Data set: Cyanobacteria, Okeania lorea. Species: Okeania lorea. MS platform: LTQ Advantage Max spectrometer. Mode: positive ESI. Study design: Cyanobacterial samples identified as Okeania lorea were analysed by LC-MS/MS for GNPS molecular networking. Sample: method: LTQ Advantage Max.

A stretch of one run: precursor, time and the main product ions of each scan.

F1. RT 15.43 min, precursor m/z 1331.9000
strong (>30%): 837.492 844.841 904.536 954.400 979.040 1010.133 1011.886 1013.243 1019.570 1079.940 1087.625 1135.055 1173.125 1184.125 1190.559 1200.937 1280.967 1287.350
medium (5-30%): 621.226 661.187 872.788 936.858 941.393 942.695 968.431 1018.942 1044.515 1115.060 1157.409 1158.729

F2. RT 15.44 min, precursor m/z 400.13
strong (>30%): 246.082 300.315 304.355 371.348 373.745 379.371 385.185 386.317 390.062 390.823
medium (5-30%): 129.069 150.054 200.021 223.199 237.165 240.987 242.916 280.757 295.130 313.349 326.890 330.235 348.928 372.012 384.060 398.069
weak (<5%): 265.878

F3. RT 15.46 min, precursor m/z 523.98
strong (>30%): 180.018 398.029 501.150 514.128
medium (5-30%): 250.943 389.116 432.963 440.929 478.575 487.464 500.035 505.700 509.302
weak (<5%): 205.046 250.260 384.159 393.044 397.319 406.992 410.751 411.691 419.923 435.670 437.476 442.503 491.118 491.978 492.753 505.084

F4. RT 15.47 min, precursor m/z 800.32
strong (>30%): 510.972
medium (5-30%): 351.951 369.036 413.202 431.129 510.047 512.082 781.061
weak (<5%): 300.127 341.143 350.390 368.284 370.127 395.780 430.480 483.058 668.160 763.004 768.690 781.888

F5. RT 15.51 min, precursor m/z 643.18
strong (>30%): 509.363 527.245 597.808 598.416 599.347 624.053 624.666 625.412
medium (5-30%): 241.219 432.993 465.339 467.501 483.014 486.398 505.033 510.580 528.334 549.313 563.039 563.645 565.130 569.442 570.186 575.430 581.087 583.268 597.151
weak (<5%): 312.906 437.436 483.790 484.711 494.579 562.125 578.879 582.572 605.948

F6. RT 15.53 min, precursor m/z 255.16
strong (>30%): 149.158 205.144
medium (5-30%): 81.018 94.975 109.082 121.141 135.179
weak (<5%): 90.958 93.129 106.883 122.989 133.153 147.123 176.963 199.055 213.224 237.242

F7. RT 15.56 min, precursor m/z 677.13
strong (>30%): 384.320 563.215 628.398 641.051 654.447 655.049 658.521 659.480
medium (5-30%): 348.671 350.713 376.732 419.052 432.042 433.360 509.252 510.872 532.118 533.570 537.433 540.199 542.743 543.682 550.085 554.379 555.636 583.927 589.518 611.291 612.034 630.113 631.955 633.256 640.252 645.168 646.102 657.575

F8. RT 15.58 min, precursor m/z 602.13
strong (>30%): 536.167 536.783
medium (5-30%): 374.721 455.792 456.474 472.310 522.891 534.763 535.499 540.715 550.751 558.022 570.119 570.805 583.076 584.330
weak (<5%): 232.960 244.076 245.194 303.110 375.332 401.175 421.860 436.234 442.728 454.875 459.249 509.576 537.796 544.201 557.180 559.992 579.541 581.930

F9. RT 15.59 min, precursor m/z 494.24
strong (>30%): 216.893 421.983 426.147 436.280 466.279 475.083 479.063 484.712
medium (5-30%): 158.085 318.732 352.365 354.387 358.033 365.445 377.050 388.919 420.923 434.198 438.320 467.267 494.241
weak (<5%): 450.008

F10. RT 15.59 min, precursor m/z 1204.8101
strong (>30%): 914.059 920.585 1001.777 1038.850 1039.961 1055.736 1056.898 1058.338 1074.173 1087.916 1122.537 1159.417 1161.581
medium (5-30%): 505.346 623.529 706.676 818.269 823.528 834.874 856.361 864.137 876.362 878.460 896.112 912.723 926.324 957.082 987.904 1014.361 1031.645 1040.625 1076.029 1077.977 1103.921 1177.526 1187.022

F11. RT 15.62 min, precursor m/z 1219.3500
strong (>30%): 1175.279
medium (5-30%): 483.190 505.179 697.095 715.032 1048.322 1174.615 1201.137
weak (<5%): 527.199 587.929 598.223 642.447 699.768 717.738 762.263 1091.885 1092.544 1157.023

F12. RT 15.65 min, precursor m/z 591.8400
strong (>30%): 526.482 527.125
medium (5-30%): 246.158 413.179 440.812 446.088 513.150 513.816 517.965 518.630 528.112 582.873
weak (<5%): 418.096 441.695 444.996 447.079 505.250 524.517 529.008 555.112 569.726 583.625

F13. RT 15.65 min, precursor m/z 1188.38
strong (>30%): 643.524 644.620 646.264 655.583 744.405 880.637 893.247 1057.731 1058.583 1059.365 1060.618 1125.883 1143.239 1169.123
medium (5-30%): 386.291 436.214 549.060 599.679 614.229 633.354 645.248 698.191 796.594 803.873 863.315 898.376 955.494 1027.062 1028.033 1041.679 1056.520 1088.316 1130.429 1144.619 1151.110 1152.220

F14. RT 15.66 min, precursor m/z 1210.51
strong (>30%): 1083.416
medium (5-30%): 692.401 892.334 893.375 981.467 1039.496 1051.596 1082.713 1165.708 1166.433 1192.354
weak (<5%): 541.221 565.349 638.278 656.310 691.757 753.475 765.414 791.132 848.236 920.244 964.865 965.679 1038.781 1050.975 1065.418 1067.403 1081.390 1111.320 1148.652 1191.495 1193.403

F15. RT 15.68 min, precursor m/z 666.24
strong (>30%): 345.955 350.289 393.006 436.017 447.229 457.208 499.034 517.523 535.228 539.837 622.370 629.047 629.888 647.401 648.322
medium (5-30%): 239.799 276.328 398.221 419.139 421.483 422.890 446.000 498.369 502.258 533.865 537.080 560.015 577.685 581.526 592.535 600.770 621.719 628.239 631.955 633.040 657.899

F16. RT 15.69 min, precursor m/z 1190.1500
strong (>30%): 880.960 1042.023 1043.013 1059.586 1060.420
medium (5-30%): 555.425 706.460 778.432 795.015 796.263 809.116 813.564 853.845 863.193 879.667 881.744 898.044 899.540 1041.180 1043.853 1061.912 1073.098 1144.136 1145.399 1169.930 1170.845 1171.560
weak (<5%): 538.236 729.873 812.457 861.690 893.819 1029.730 1044.862 1153.257 1162.884

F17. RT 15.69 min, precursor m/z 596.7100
strong (>30%): 398.096 414.139 430.138 435.017 436.953 456.048 461.795 481.455 497.447 521.773 527.743 531.088 553.318 563.876 586.492
medium (5-30%): 234.022 306.270 318.663 336.050 469.781 483.020 486.690 511.020 536.565 539.435 544.126 557.273 561.225 565.584 578.451 579.140 587.122
weak (<5%): 492.427

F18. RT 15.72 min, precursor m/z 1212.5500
strong (>30%): 1084.248
medium (5-30%): 692.302 693.311 893.263 894.340 1052.335 1085.508 1166.367 1167.400 1168.544 1193.426
weak (<5%): 541.147 542.250 565.194 566.162 639.350 656.179 657.128 766.238 892.142 965.188 966.028 966.916 981.330 982.431 1039.741 1040.500 1041.433 1051.308 1053.454 1066.318 1067.535 1068.567 1082.710 1192.610 1194.422

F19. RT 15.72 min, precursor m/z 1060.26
strong (>30%): 1041.200 1042.248
medium (5-30%): 440.913 555.133 556.223 602.275 634.439 731.975 776.877 795.240 797.036 817.829 833.823 834.620 835.930 861.448 862.103 863.094 879.723 880.406 881.133 898.584 899.206 913.675 928.274 973.887 998.593 1015.582 1022.885
weak (<5%): 796.058 852.456 895.149 983.264 986.594 1023.671 1043.112

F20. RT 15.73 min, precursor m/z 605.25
strong (>30%): 459.728 526.083 539.954 540.790
medium (5-30%): 323.145 393.898 441.431 445.764 460.378 479.803 517.993 541.468 586.144 590.114
weak (<5%): 320.053 332.818 350.030 376.852 378.371 412.932 448.392 457.058 463.173 506.094 526.878 532.291 542.671 544.787 559.409 568.994 573.619 574.991 576.323 587.259

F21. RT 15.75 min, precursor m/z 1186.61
strong (>30%): 624.203 642.697 643.490 644.307 1058.410 1140.775 1141.643 1167.336
medium (5-30%): 423.257 509.364 564.159 566.441 599.438 611.128 636.459 638.979 681.856 741.527 779.207 821.879 823.134 823.898 868.165 880.349 942.790 951.377 956.383 996.669 1026.067 1043.763 1057.374 1068.078 1071.460 1072.240 1143.442 1151.027

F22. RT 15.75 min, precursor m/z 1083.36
strong (>30%): 893.220 1039.417 1065.274
medium (5-30%): 497.088 541.224 565.260 638.142 655.821 656.524 664.200 721.360 753.016 765.255 770.255 965.500 982.988 1021.289 1038.735 1064.594 1065.920
weak (<5%): 499.108 523.218 594.268 612.103 636.332 680.516 689.990 749.152 753.638 793.092 849.301 921.235 937.589 964.720 983.669 993.428

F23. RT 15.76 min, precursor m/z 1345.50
strong (>30%): 1156.675 1196.354 1216.459 1326.474
medium (5-30%): 712.276 765.389 766.014 829.505 839.440 912.103 1084.628 1101.035 1102.979 1171.810 1181.285 1183.031 1185.457 1201.401 1207.406 1210.433 1215.082 1254.462 1286.264 1299.747 1300.572 1315.980 1324.483
weak (<5%): 1240.503

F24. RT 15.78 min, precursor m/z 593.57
strong (>30%): 282.186 313.118 398.163 449.806 481.212 530.106 552.683 566.160 577.598 583.527
medium (5-30%): 238.218 246.098 311.190 318.239 375.393 408.813 433.981 442.386 455.009 468.996 499.438 511.811 513.504 514.391 519.192 519.839 528.702 555.039 555.959 557.488 561.827 562.447 571.395 574.589 575.858 579.239

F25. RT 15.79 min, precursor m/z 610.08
strong (>30%): 482.839 483.773 497.347 521.202 535.441 539.332 542.504 544.737 546.554 547.363 559.112 565.045 577.356 591.547 592.267 593.646 601.283
medium (5-30%): 254.889 313.326 340.278 346.041 349.367 414.218 434.979 438.415 440.987 481.311 485.215 511.522 512.168 521.898 522.709 550.793 553.577 567.451 581.948

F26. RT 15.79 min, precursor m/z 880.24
strong (>30%): 776.933 795.140 861.524
medium (5-30%): 441.067 616.077 660.887 759.221 777.642 794.436 808.288 835.725 845.197 852.550 862.260 863.126
weak (<5%): 270.827 326.136 404.873 466.089 527.622 555.370 567.063 573.330 580.454 599.486 630.024 642.515 662.412 694.028 712.251 741.455 761.419 788.018 791.808 816.223 818.407

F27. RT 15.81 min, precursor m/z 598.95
strong (>30%): 534.250
medium (5-30%): 453.515 525.102 533.402
weak (<5%): 246.238 331.302 418.266 440.846 483.169 484.254 512.050 513.521 520.232 527.552 535.544 537.291 539.248 563.430 565.385 575.916 580.343 581.320

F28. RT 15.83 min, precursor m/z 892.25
strong (>30%): 764.673 765.366
medium (5-30%): 565.268 600.787 602.466 614.100 663.106 692.241 721.161 733.325 751.778 754.648 791.796 834.504 847.730 848.610
weak (<5%): 374.651 531.033 568.961 573.992 581.300 647.099 707.787 746.959 766.045 768.297 811.536 817.284 819.912 831.975 835.106 849.424 859.102

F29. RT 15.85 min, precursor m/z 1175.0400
strong (>30%): 866.419 882.498 1027.366 1043.922 1045.370 1130.271
medium (5-30%): 671.952 673.089 713.864 741.594 758.286 810.471 811.447 829.185 836.861 881.664 883.627 912.056 913.804 1016.450 1028.219 1030.711 1044.701 1060.604 1071.594 1100.212 1110.448 1115.541 1119.986 1124.509 1128.049 1131.298 1143.241 1156.477
weak (<5%): 831.085 1097.078

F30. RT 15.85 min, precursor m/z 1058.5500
strong (>30%): 627.751 629.133 637.929 1028.523 1039.604
medium (5-30%): 631.722 636.653 682.217 713.392 780.177 794.341 820.084 878.480 897.613 913.093 972.627 1040.701
weak (<5%): 728.450 867.150

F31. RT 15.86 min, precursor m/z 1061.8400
strong (>30%): 1043.072 1044.126
medium (5-30%): 554.889 556.120 585.241 602.840 619.051 620.558 778.180 779.415 796.249 797.121 798.256 799.198 811.029 835.464 845.375 846.450 854.016 862.458 863.831 880.388 881.137 882.129 900.286 999.694 1016.916 1024.632 1025.864 1041.948
weak (<5%): 570.913 769.270 771.250 793.130 809.514 957.119

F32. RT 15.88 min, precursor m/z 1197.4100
strong (>30%): 1069.416 1070.376 1152.514 1153.465 1178.344 1179.395
medium (5-30%): 527.121 565.407 642.238 656.228 678.246 679.279 692.214 693.307 834.127 835.131 878.280 879.371 893.457 951.221 965.316 1025.534 1037.506 1051.271 1068.603 1083.344 1084.208 1151.679
weak (<5%): 541.260 880.573 967.361 1038.568 1039.510 1052.227 1053.285 1084.820

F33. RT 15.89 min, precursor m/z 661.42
strong (>30%): 643.277
medium (5-30%): 333.067 349.042 351.268 527.344 544.694 545.366 563.266 591.349 625.285 642.625
weak (<5%): 315.234 331.088 335.344 430.943 509.222 562.616 573.304 589.224 606.859 607.463 624.663

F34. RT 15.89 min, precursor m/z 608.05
strong (>30%): 542.139 542.885
medium (5-30%): 461.963 528.626 541.515
weak (<5%): 461.090 462.792 499.003 521.181 533.633 544.486 551.322 576.074 585.389 589.210

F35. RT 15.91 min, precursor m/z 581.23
strong (>30%): 317.857 375.039 376.102 377.049 384.301 385.118 390.436 392.346 397.120 421.919 436.859 449.925 451.768 452.544 461.966 463.275 465.242 466.472 467.311 480.017 538.501 562.308 563.332 564.668
medium (5-30%): 253.133 394.179 407.262 419.895 482.702 490.248 500.773 521.366 522.166 535.495 549.565 561.301

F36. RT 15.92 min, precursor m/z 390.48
strong (>30%): 223.209 246.289 262.184 292.183 319.292 347.920 354.202 358.167 362.141 373.038 374.957 376.666 380.715 381.667
medium (5-30%): 129.832 180.112 194.947 218.077 224.225 235.037 237.155 251.203 277.943 285.345 302.832 306.112 307.669 318.300 346.773 349.041 372.343

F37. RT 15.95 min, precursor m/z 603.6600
strong (>30%): 275.165 352.844 521.449 530.395 559.796 567.124 584.151 585.266
medium (5-30%): 179.063 231.267 239.293 265.834 288.813 290.765 308.811 327.325 339.377 346.155 347.111 415.121 434.461 451.745 461.412 465.502 484.147 495.410 504.083 505.171 514.591 518.214 531.465 555.535 586.026 586.630 589.214 593.862

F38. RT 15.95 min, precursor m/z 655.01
strong (>30%): 594.733 595.355
medium (5-30%): 213.933 321.239 413.374 469.130 479.660 483.668 484.290 549.178 567.180 569.061 582.015 589.627 636.680 637.557 641.498 645.631
weak (<5%): 244.068 349.076 414.251 461.861 481.733 492.082 501.325 509.442 541.750 593.544 611.506 618.971 626.407

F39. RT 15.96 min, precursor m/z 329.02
strong (>30%): 231.073 258.961 269.231 289.748 311.162
medium (5-30%): 171.211 214.126 227.808 247.921 270.175 276.174 299.746 317.013

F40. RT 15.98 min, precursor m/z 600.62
strong (>30%): 535.177
medium (5-30%): 454.392 525.955 534.363
weak (<5%): 246.234 453.515 455.551 511.799 520.739 521.627 526.986 536.839 577.973 590.405 591.148
